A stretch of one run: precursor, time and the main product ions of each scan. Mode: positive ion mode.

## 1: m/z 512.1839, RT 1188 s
WEAK: 149.0062, 166.9639, 169.0083, 431.1586, 465.4636
MEDIUM: 150.9460, 225.1001, 299.0597, 301.0757, 373.1478, 374.0321, 448.2588, 493.4197, 494.3689, 495.4068
STRONG: 375.0653, 466.4465
VERY STRONG: 449.1430, 467.1447

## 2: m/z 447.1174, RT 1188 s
WEAK: 147.0657
MEDIUM: 149.0225, 150.0440, 151.0413, 167.0551, 326.9842, 341.0173, 342.0172, 344.9955, 359.0280, 431.0864
STRONG: 149.0446, 360.0284
VERY STRONG: 343.0151, 361.0257

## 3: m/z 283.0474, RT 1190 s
WEAK: 123.1659, 167.1393, 213.1857, 237.1924, 241.2514, 248.2172
MEDIUM: 223.1697, 225.1484, 266.2285, 267.0656
VERY STRONG: 265.2322

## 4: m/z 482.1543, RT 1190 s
WEAK: 182.0288
MEDIUM: 105.1104, 124.9996, 181.0258, 185.0765, 240.0992, 241.1026
STRONG: 184.0731
VERY STRONG: 104.1070

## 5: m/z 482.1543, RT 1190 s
WEAK: 182.1184, 283.1521, 404.3675, 423.2538, 447.4139, 462.2992, 463.6614
MEDIUM: 105.1061, 181.0083, 184.0928, 240.0574, 241.1260, 242.1437, 339.3027, 341.4066, 419.3423, 422.2928, 436.4521, 466.0702
STRONG: 437.3714
VERY STRONG: 104.0382, 464.3185, 465.3904

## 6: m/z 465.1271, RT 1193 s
MEDIUM: 113.0562, 127.0574, 140.9730, 172.1377, 212.9847, 226.1589, 258.0779, 271.3084, 299.1323, 302.2339, 308.0791, 319.2321, 377.2059, 388.3531, 395.2994, 404.9245, 429.1718
STRONG: 171.1600, 257.0388, 258.9854, 387.2023, 419.3075, 420.3339, 446.4767
VERY STRONG: 409.1641, 433.1602, 447.4398, 448.2804

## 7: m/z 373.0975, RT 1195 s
MEDIUM: 268.9958, 285.0081, 286.0102, 357.0672
STRONG: 284.2663, 287.0063
VERY STRONG: 283.2630

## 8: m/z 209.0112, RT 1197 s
WEAK: 71.0873, 133.0955, 173.1355, 177.1494
MEDIUM: 95.0834, 135.0783, 151.1452, 165.0791, 167.0955, 168.0268, 181.2167, 192.9055, 195.0742
STRONG: 149.0737
VERY STRONG: 191.2473

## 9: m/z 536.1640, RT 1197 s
WEAK: 147.0654, 225.0425
MEDIUM: 167.0552, 173.0805, 184.0730, 221.0838, 223.0631, 239.0943, 326.9653, 341.0177, 359.0280
STRONG: 344.9757, 415.0363
VERY STRONG: 149.0447, 281.0508, 299.0615

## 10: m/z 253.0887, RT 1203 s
WEAK: 111.0892, 123.1047, 125.1248, 137.0918, 141.0734, 147.1227, 151.0208, 155.1106
MEDIUM: 59.0613, 126.9960, 169.1301, 179.1243, 193.0567, 197.1758, 207.2477, 225.1247, 236.0368
STRONG: 195.0127, 217.1590
VERY STRONG: 210.9427, 235.1577

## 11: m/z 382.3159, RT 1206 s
WEAK: 322.3499, 336.3208
MEDIUM: 365.3615
STRONG: 337.3507, 364.3256
VERY STRONG: 103.0484, 175.1124

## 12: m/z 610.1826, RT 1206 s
WEAK: 167.0548, 225.0424, 266.9991, 344.9761
MEDIUM: 149.0446, 239.0943, 281.0504, 299.0613, 400.9840, 415.0356, 418.9941
STRONG: 221.0838, 285.0092
VERY STRONG: 355.0692

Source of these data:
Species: Mus musculus
MS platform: LTQ Orbitrap Velos Pro
Study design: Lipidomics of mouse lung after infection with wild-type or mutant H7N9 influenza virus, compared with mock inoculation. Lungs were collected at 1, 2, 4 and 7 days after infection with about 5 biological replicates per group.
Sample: method: lipidomics LC-MS/MS positive mode, LTQ Orbitrap Velos Pro; time: 2 days; material: lung
Project: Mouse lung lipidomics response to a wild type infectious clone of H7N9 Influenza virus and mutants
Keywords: omics, lipidomics, H7N9
